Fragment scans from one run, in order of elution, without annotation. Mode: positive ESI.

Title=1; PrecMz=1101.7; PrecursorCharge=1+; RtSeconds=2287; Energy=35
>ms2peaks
1) 339.3:47
2) 372.3:39
3) 391.2:22
4) 485.2:153
5) 486.2:83
6) 504.3:56
7) 514.3:25
8) 536.2:22
9) 607.3:96
10) 632.0:20
11) 647.3:305
12) 665.2:1000
13) 859.4:21
14) 891.4:69
15) 892.4:46
16) 970.4:70
17) 988.5:45
18) 1043.4:183
19) 1073.6:22
20) 1083.6:316
$$$$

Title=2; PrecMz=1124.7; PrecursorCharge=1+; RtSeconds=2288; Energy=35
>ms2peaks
1) 863.6:22
2) 994.6:74
3) 995.7:61
4) 1037.6:35
5) 1038.7:34
6) 1065.7:1000
7) 1066.6:875
8) 1095.6:32
9) 1096.6:27
10) 1105.7:243
11) 1106.7:221
$$$$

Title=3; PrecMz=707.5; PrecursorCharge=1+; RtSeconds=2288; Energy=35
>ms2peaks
1) 596.7:76
2) 597.6:1000
3) 611.5:66
4) 691.4:51
$$$$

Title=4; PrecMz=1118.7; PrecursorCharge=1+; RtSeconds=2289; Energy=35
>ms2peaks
1) 599.3:1000
2) 631.4:750
3) 681.5:583
4) 924.0:434
5) 956.5:213
6) 1082.7:242
7) 1086.6:875
$$$$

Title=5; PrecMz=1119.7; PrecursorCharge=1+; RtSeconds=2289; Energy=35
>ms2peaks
1) 375.5:803
2) 403.1:280
3) 449.3:309
4) 487.5:151
5) 611.5:1000
6) 691.1:125
7) 695.2:478
8) 838.8:512
9) 896.9:237
10) 912.6:334
11) 924.3:841
12) 1058.1:429
13) 1075.2:445
$$$$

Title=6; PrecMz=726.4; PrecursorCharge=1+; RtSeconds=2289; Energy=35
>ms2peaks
1) 273.4:171
2) 333.5:84
3) 334.2:109
4) 336.2:117
5) 370.5:97
6) 371.3:224
7) 372.3:176
8) 467.4:80
9) 468.2:162
10) 469.3:162
11) 470.3:142
12) 478.5:111
13) 483.5:81
14) 488.4:111
15) 540.3:129
16) 565.3:115
17) 597.3:87
18) 609.2:129
19) 612.7:149
20) 613.4:810
21) 614.5:359
22) 627.2:912
23) 628.4:1000
24) 685.5:151
25) 703.1:176
26) 707.8:249
27) 708.4:377
28) 709.6:318
$$$$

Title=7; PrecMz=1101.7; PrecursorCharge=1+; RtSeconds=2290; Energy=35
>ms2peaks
1) 339.2:56
2) 357.3:21
3) 485.2:185
4) 486.2:75
5) 504.3:35
6) 514.2:30
7) 598.4:32
8) 607.3:81
9) 632.3:20
10) 647.3:335
11) 665.2:1000
12) 745.4:26
13) 874.9:29
14) 891.3:67
15) 892.4:76
16) 922.5:21
17) 970.6:59
18) 988.4:39
19) 1043.4:187
20) 1073.3:23
21) 1083.5:249
$$$$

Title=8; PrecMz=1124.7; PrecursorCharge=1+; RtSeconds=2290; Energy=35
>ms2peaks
1) 864.5:27
2) 994.8:44
3) 995.7:77
4) 1038.6:42
5) 1065.6:526
6) 1066.6:1000
7) 1096.7:43
8) 1105.7:117
9) 1106.7:312
$$$$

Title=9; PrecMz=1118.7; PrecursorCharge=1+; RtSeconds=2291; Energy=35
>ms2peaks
1) 468.0:1000
2) 609.1:360
3) 876.6:282
4) 878.6:262
5) 956.3:901
6) 997.4:194
$$$$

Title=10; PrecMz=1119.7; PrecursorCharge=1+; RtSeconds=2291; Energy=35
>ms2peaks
1) 487.1:438
2) 527.0:397
3) 608.9:387
4) 649.4:234
5) 753.5:647
6) 793.7:249
7) 877.2:907
8) 881.8:551
9) 939.5:576
10) 976.0:169
11) 1000.5:563
12) 1059.7:348
13) 1060.6:1000
14) 1091.7:419
15) 1092.3:221
$$$$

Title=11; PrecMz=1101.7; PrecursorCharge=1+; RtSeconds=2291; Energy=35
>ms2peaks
1) 339.3:49
2) 372.2:22
3) 391.3:26
4) 485.3:155
5) 486.3:91
6) 504.2:48
7) 514.4:31
8) 598.3:28
9) 607.2:91
10) 619.4:24
11) 632.5:35
12) 647.3:259
13) 665.2:1000
14) 891.4:62
15) 892.4:71
16) 970.5:43
17) 988.4:40
18) 1043.4:161
19) 1083.7:254
$$$$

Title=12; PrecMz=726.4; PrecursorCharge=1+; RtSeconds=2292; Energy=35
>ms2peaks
1) 266.4:77
2) 291.4:128
3) 317.4:92
4) 333.2:357
5) 341.4:122
6) 344.3:117
7) 371.4:316
8) 385.7:67
9) 443.0:62
10) 445.3:108
11) 450.3:204
12) 468.0:86
13) 469.3:337
14) 487.4:67
15) 527.2:66
16) 595.5:89
17) 596.8:141
18) 613.5:1000
19) 614.6:290
20) 615.7:112
21) 627.1:297
22) 627.9:71
23) 631.8:104
24) 654.3:68
25) 696.3:136
26) 707.9:290
27) 708.5:127
28) 709.3:100
$$$$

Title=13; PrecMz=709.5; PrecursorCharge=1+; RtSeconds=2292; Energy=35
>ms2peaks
1) 579.6:20
2) 597.0:281
3) 597.6:1000
4) 611.5:62
5) 691.4:57
$$$$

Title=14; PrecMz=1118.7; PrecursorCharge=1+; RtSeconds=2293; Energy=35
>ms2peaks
1) 429.6:503
2) 666.1:164
3) 797.5:89
4) 837.5:1000
5) 866.6:186
6) 1059.7:244
7) 1092.0:253
$$$$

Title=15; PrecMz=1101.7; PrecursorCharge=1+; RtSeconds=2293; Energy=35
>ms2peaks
1) 339.1:64
2) 357.3:27
3) 372.2:24
4) 391.2:23
5) 485.3:234
6) 486.3:77
7) 504.3:44
8) 514.3:20
9) 536.2:26
10) 598.5:31
11) 607.3:110
12) 632.3:32
13) 647.3:333
14) 665.3:1000
15) 859.4:25
16) 875.4:27
17) 891.4:102
18) 892.4:83
19) 970.4:63
20) 988.5:78
21) 1043.5:143
22) 1073.5:53
23) 1083.5:373
$$$$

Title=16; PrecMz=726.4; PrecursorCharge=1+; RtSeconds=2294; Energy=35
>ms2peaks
1) 227.2:118
2) 302.4:212
3) 319.1:171
4) 323.4:177
5) 333.0:308
6) 353.5:162
7) 371.2:156
8) 431.2:250
9) 448.4:170
10) 469.5:337
11) 535.2:251
12) 536.2:135
13) 596.4:330
14) 600.4:147
15) 609.3:373
16) 611.2:145
17) 613.0:570
18) 613.7:845
19) 614.5:263
20) 627.3:1000
21) 628.5:854
22) 640.2:136
23) 652.9:225
24) 679.9:122
25) 685.2:171
26) 703.0:124
27) 707.2:364
28) 708.4:618
$$$$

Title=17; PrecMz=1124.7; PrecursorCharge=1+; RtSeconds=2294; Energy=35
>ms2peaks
1) 994.6:65
2) 995.6:66
3) 1037.6:31
4) 1038.7:26
5) 1065.7:833
6) 1066.7:1000
7) 1095.6:26
8) 1096.6:42
9) 1105.6:164
10) 1106.7:268
$$$$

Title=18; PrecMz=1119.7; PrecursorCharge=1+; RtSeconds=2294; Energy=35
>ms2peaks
1) 737.1:684
2) 779.4:190
3) 782.5:165
4) 814.4:166
5) 830.0:1000
6) 957.3:386
7) 962.7:212
8) 1005.9:275
9) 1101.6:550
$$$$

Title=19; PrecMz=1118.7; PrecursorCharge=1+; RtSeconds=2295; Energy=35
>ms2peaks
1) 372.1:338
2) 615.1:386
3) 667.2:573
4) 768.6:465
5) 848.0:266
6) 877.0:856
7) 892.8:186
8) 989.4:1000
9) 1082.2:397
10) 1091.5:180
11) 1100.8:230
$$$$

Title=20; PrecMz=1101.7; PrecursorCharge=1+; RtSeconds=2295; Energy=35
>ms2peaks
1) 339.1:43
2) 372.3:23
3) 391.2:27
4) 485.3:179
5) 486.3:50
6) 504.3:41
7) 514.5:25
8) 536.0:28
9) 598.3:31
10) 607.3:88
11) 632.3:24
12) 647.3:285
13) 665.2:1000
14) 745.3:41
15) 834.4:22
16) 873.4:31
17) 891.4:78
18) 892.3:42
19) 970.4:54
20) 988.6:36
21) 1043.4:162
22) 1073.3:26
23) 1083.6:216
$$$$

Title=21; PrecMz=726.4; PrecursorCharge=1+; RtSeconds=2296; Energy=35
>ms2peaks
1) 263.2:88
2) 277.4:167
3) 315.1:195
4) 318.2:142
5) 319.4:220
6) 333.0:126
7) 346.3:122
8) 371.4:174
9) 405.4:337
10) 413.1:140
11) 415.3:241
12) 445.3:139
13) 551.5:199
14) 553.6:128
15) 561.4:145
16) 575.5:170
17) 578.8:321
18) 609.2:474
19) 613.6:789
20) 614.3:281
21) 626.9:142
22) 627.5:1000
23) 628.6:546
24) 679.2:99
25) 689.1:121
26) 703.1:190
27) 707.7:565
28) 708.5:103
$$$$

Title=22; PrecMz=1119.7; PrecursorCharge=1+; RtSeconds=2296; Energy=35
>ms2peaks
1) 324.2:434
2) 429.3:365
3) 609.7:363
4) 646.0:880
5) 821.4:987
6) 873.5:396
7) 963.7:615
8) 1044.4:1000
9) 1073.4:400
10) 1084.0:572
11) 1092.1:864
$$$$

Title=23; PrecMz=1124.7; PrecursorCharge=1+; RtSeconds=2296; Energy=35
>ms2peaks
1) 863.4:21
2) 864.5:21
3) 994.5:68
4) 995.7:69
5) 1037.6:38
6) 1038.6:43
7) 1065.6:941
8) 1066.6:1000
9) 1095.6:31
10) 1096.7:29
11) 1105.7:198
12) 1106.6:251
$$$$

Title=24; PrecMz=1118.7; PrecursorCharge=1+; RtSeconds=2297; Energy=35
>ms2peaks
1) 610.6:120
2) 613.3:204
3) 956.3:501
4) 963.0:1000
5) 1005.6:651
6) 1027.0:384
7) 1101.7:290
$$$$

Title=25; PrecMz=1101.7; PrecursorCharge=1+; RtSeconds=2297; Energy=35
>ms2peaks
1) 339.2:57
2) 391.2:27
3) 485.3:152
4) 486.3:52
5) 504.2:50
6) 598.3:28
7) 607.3:116
8) 632.3:28
9) 647.3:268
10) 665.3:1000
11) 745.4:28
12) 859.3:25
13) 874.4:20
14) 891.4:58
15) 892.3:62
16) 970.5:53
17) 988.4:50
18) 1043.4:180
19) 1083.5:282
$$$$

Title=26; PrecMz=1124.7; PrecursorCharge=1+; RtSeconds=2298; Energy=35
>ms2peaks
1) 863.4:22
2) 994.5:80
3) 995.7:68
4) 1037.7:30
5) 1038.7:38
6) 1062.7:20
7) 1065.7:1000
8) 1066.6:935
9) 1095.5:32
10) 1096.6:36
11) 1105.6:225
12) 1106.6:266
$$$$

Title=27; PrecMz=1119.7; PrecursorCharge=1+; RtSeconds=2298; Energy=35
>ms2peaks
1) 475.0:642
2) 500.3:229
3) 559.4:740
4) 611.5:211
5) 638.6:493
6) 677.4:535
7) 709.7:557
8) 765.3:1000
9) 795.1:858
10) 896.5:916
11) 910.8:743
12) 940.6:236
13) 990.5:369
14) 1006.9:298
15) 1018.5:677
16) 1089.7:225
$$$$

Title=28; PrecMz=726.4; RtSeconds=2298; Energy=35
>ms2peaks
1) 316.1:197
2) 319.3:253
3) 320.5:263
4) 321.4:158
5) 370.8:173
6) 396.2:125
7) 397.5:174
8) 419.4:151
9) 488.6:119
10) 496.6:153
11) 553.4:290
12) 554.8:343
13) 560.5:274
14) 595.4:180
15) 596.7:497
16) 597.3:220
17) 605.5:188
18) 609.4:413
19) 611.3:118
20) 613.7:865
21) 614.7:177
22) 627.4:1000
23) 640.0:251
24) 685.5:174
25) 703.1:193
26) 707.4:645
27) 708.7:231
28) 709.7:188
$$$$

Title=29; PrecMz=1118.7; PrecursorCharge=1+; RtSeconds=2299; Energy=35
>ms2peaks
1) 607.3:205
2) 609.0:1000
3) 623.2:429
4) 714.1:376
5) 781.2:236
6) 794.2:137
7) 819.6:587
8) 880.2:630
9) 1072.3:349
10) 1091.5:993
11) 1093.3:105
12) 1100.7:561
$$$$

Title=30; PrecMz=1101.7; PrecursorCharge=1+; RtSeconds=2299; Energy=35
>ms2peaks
1) 339.1:49
2) 372.3:27
3) 391.2:22
4) 485.3:185
5) 486.3:98
6) 504.3:22
7) 514.3:31
8) 536.3:25
9) 598.3:22
10) 607.3:82
11) 632.3:34
12) 647.3:255
13) 665.2:1000
14) 745.3:37
15) 833.4:33
16) 891.3:75
17) 892.4:48
18) 970.5:48
19) 988.5:40
20) 1043.4:194
21) 1073.6:28
22) 1083.5:252
$$$$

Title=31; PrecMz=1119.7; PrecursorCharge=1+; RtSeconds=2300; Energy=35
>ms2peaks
1) 487.2:57
2) 681.3:247
3) 695.6:161
4) 763.4:231
5) 842.4:232
6) 895.6:89
7) 935.8:49
8) 967.0:53
9) 1054.6:105
10) 1061.6:114
11) 1088.3:1000
12) 1092.6:422
13) 1101.8:453
$$$$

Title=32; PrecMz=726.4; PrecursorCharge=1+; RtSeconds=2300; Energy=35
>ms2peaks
1) 277.6:228
2) 318.0:126
3) 333.1:760
4) 334.1:191
5) 371.7:279
6) 372.4:214
7) 391.2:179
8) 415.3:163
9) 449.7:260
10) 463.0:130
11) 469.1:147
12) 487.3:183
13) 583.6:134
14) 596.5:122
15) 609.1:924
16) 612.9:557
17) 613.5:1000
18) 614.7:304
19) 627.4:858
20) 628.3:275
21) 646.0:137
22) 662.7:251
23) 682.8:159
24) 689.8:436
25) 703.1:116
26) 707.4:323
27) 708.3:281
28) 709.2:244
$$$$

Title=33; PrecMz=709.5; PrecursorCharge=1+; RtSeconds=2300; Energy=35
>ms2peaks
1) 471.2:27
2) 596.9:133
3) 597.5:1000
4) 611.5:37
$$$$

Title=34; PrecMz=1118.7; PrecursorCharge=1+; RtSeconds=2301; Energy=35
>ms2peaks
1) 830.6:843
2) 878.1:517
3) 973.7:1000
4) 994.6:949
5) 1086.8:743
6) 1100.8:758
$$$$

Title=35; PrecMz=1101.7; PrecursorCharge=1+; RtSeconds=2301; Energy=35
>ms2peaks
1) 339.2:62
2) 372.2:30
3) 391.3:35
4) 485.3:181
5) 486.3:79
6) 504.3:43
7) 514.2:29
8) 536.3:36
9) 598.2:34
10) 607.2:99
11) 619.5:22
12) 632.3:25
13) 647.3:313
14) 665.2:1000
15) 712.4:25
16) 745.4:24
17) 834.3:29
18) 859.4:30
19) 873.3:21
20) 891.5:80
21) 892.5:52
22) 970.4:52
23) 988.4:31
24) 1043.5:154
25) 1073.5:34
26) 1083.6:304
$$$$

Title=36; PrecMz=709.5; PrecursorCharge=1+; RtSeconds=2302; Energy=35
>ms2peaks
1) 541.5:24
2) 597.4:1000
3) 611.4:33
4) 691.2:41
$$$$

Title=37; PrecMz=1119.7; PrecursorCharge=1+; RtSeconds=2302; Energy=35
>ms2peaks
1) 314.3:1000
2) 559.4:624
3) 609.4:642
4) 635.5:306
5) 672.8:556
6) 829.9:271
7) 862.8:864
8) 906.4:607
9) 917.8:996
10) 962.4:270
11) 987.5:397
12) 990.5:108
13) 1008.4:143
14) 1013.3:143
15) 1091.7:225
16) 1101.8:949
17) 1102.6:385
$$$$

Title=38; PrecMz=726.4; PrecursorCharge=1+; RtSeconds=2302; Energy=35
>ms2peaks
1) 227.3:107
2) 307.1:52
3) 334.3:127
4) 425.3:92
5) 429.3:73
6) 444.2:100
7) 445.3:60
8) 480.3:104
9) 545.9:101
10) 553.6:52
11) 584.2:55
12) 596.3:148
13) 597.5:88
14) 609.4:154
15) 611.2:123
16) 613.6:1000
17) 614.5:257
18) 618.4:69
19) 625.6:96
20) 627.5:587
21) 628.7:362
22) 631.8:141
23) 681.3:179
24) 685.2:186
25) 689.4:53
26) 707.1:52
27) 708.5:112
28) 709.3:64
$$$$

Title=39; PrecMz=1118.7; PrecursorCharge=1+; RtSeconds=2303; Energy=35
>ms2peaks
1) 377.0:1000
2) 429.3:545
3) 445.0:548
4) 845.4:205
5) 948.6:205
6) 976.4:938
7) 1008.7:492
8) 1057.2:459
9) 1090.4:545
10) 1101.5:983
$$$$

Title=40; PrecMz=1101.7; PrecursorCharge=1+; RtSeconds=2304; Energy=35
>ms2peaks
1) 339.3:59
2) 372.2:27
3) 391.2:23
4) 456.0:20
5) 485.3:174
6) 486.3:78
7) 504.2:62
8) 514.3:40
9) 536.3:24
10) 598.3:22
11) 607.2:117
12) 632.3:43
13) 647.3:271
14) 665.3:1000
15) 745.3:60
16) 833.3:26
17) 834.4:27
18) 859.4:22
19) 875.3:36
20) 891.3:62
21) 892.3:81
22) 970.5:75
23) 988.5:36
24) 1043.4:218
25) 1073.7:36
26) 1083.6:270
$$$$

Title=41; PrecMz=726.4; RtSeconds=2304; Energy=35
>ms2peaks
1) 224.4:128
2) 252.7:59
3) 314.9:72
4) 317.4:377
5) 326.1:76
6) 333.4:87
7) 371.7:195
8) 372.4:142
9) 469.8:127
10) 486.5:136
11) 488.3:65
12) 499.5:63
13) 519.2:57
14) 595.7:194
15) 596.6:148
16) 609.4:124
17) 612.5:67
18) 613.4:1000
19) 614.5:242
20) 627.0:297
21) 627.6:101
22) 628.6:176
23) 631.8:102
24) 667.4:121
25) 685.9:75
26) 702.8:82
27) 707.5:129
28) 708.5:372
$$$$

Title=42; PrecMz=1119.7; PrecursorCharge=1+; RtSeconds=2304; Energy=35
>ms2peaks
1) 427.1:362
2) 493.3:424
3) 610.4:420
4) 611.3:314
5) 645.9:312
6) 686.7:223
7) 705.7:401
8) 829.8:205
9) 833.2:564
10) 910.3:314
11) 911.8:723
12) 1005.9:312
13) 1061.5:195
14) 1089.3:1000
$$$$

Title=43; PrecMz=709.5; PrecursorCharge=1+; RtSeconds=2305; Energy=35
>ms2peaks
1) 596.8:102
2) 597.5:1000
3) 611.4:26
4) 691.4:39
$$$$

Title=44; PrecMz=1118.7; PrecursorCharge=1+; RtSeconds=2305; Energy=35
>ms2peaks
1) 795.4:518
2) 910.7:132
3) 956.6:197
4) 962.5:388
5) 1091.7:1000
6) 1097.9:769
$$$$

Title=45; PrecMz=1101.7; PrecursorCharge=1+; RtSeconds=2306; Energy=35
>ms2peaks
1) 339.2:53
2) 391.1:37
3) 485.3:185
4) 486.3:65
5) 504.1:47
6) 514.3:33
7) 536.3:24
8) 598.3:22
9) 607.3:107
10) 647.3:299
11) 665.2:1000
12) 891.5:47
13) 892.4:58
14) 970.5:36
15) 988.5:44
16) 1043.5:127
17) 1073.5:36
18) 1083.6:299
$$$$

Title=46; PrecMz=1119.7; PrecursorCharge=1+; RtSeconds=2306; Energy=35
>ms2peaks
1) 650.3:351
2) 799.3:576
3) 811.5:717
4) 885.8:165
5) 902.6:789
6) 910.7:1000
7) 957.1:394
8) 1008.8:223
9) 1009.9:322
10) 1071.5:166
11) 1090.9:728
12) 1091.9:165
13) 1101.9:163
$$$$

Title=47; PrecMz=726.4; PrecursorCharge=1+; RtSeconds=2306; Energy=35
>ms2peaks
1) 265.0:288
2) 315.2:355
3) 316.3:115
4) 329.3:94
5) 332.6:104
6) 333.3:126
7) 334.3:297
8) 372.0:240
9) 375.3:97
10) 463.4:147
11) 469.6:137
12) 488.4:211
13) 516.2:244
14) 565.3:106
15) 578.7:114
16) 596.4:735
17) 609.4:199
18) 613.2:958
19) 614.7:106
20) 625.6:304
21) 627.4:1000
22) 628.7:233
23) 667.2:111
24) 685.3:374
25) 704.5:102
26) 706.6:98
27) 707.5:626
28) 708.5:297
$$$$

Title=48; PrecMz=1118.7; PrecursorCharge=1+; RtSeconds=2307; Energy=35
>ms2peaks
1) 486.0:142
2) 488.0:799
3) 783.6:177
4) 1009.0:663
5) 1034.8:177
6) 1057.9:1000
$$$$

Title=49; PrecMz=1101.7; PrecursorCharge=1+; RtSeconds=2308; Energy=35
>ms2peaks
1) 339.3:90
2) 357.2:26
3) 391.4:41
4) 485.3:207
5) 486.3:71
6) 504.3:36
7) 598.3:21
8) 607.2:96
9) 632.5:41
10) 637.2:21
11) 647.3:333
12) 665.2:1000
13) 712.3:21
14) 745.3:46
15) 778.5:21
16) 834.5:20
17) 891.4:80
18) 892.3:41
19) 970.2:59
20) 988.4:34
21) 1043.5:183
22) 1073.6:28
23) 1083.7:303
$$$$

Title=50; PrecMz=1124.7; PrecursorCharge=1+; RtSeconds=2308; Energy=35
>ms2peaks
1) 863.5:28
2) 864.5:21
3) 994.5:46
4) 995.6:73
5) 1037.6:32
6) 1038.7:39
7) 1065.7:826
8) 1066.6:1000
9) 1095.6:31
10) 1096.6:26
11) 1105.6:177
12) 1106.6:251
$$$$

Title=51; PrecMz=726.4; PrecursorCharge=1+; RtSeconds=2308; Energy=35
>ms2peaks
1) 223.3:71
2) 239.2:95
3) 315.5:119
4) 319.4:225
5) 333.3:87
6) 369.2:99
7) 371.2:148
8) 376.3:172
9) 389.0:78
10) 400.3:82
11) 425.3:82
12) 460.2:150
13) 487.0:221
14) 514.3:147
15) 577.5:113
16) 578.4:142
17) 596.8:172
18) 609.2:126
19) 611.8:73
20) 613.4:866
21) 614.5:579
22) 627.5:582
23) 628.4:372
24) 630.7:84
25) 679.5:89
26) 689.1:99
27) 703.1:76
28) 708.3:1000
$$$$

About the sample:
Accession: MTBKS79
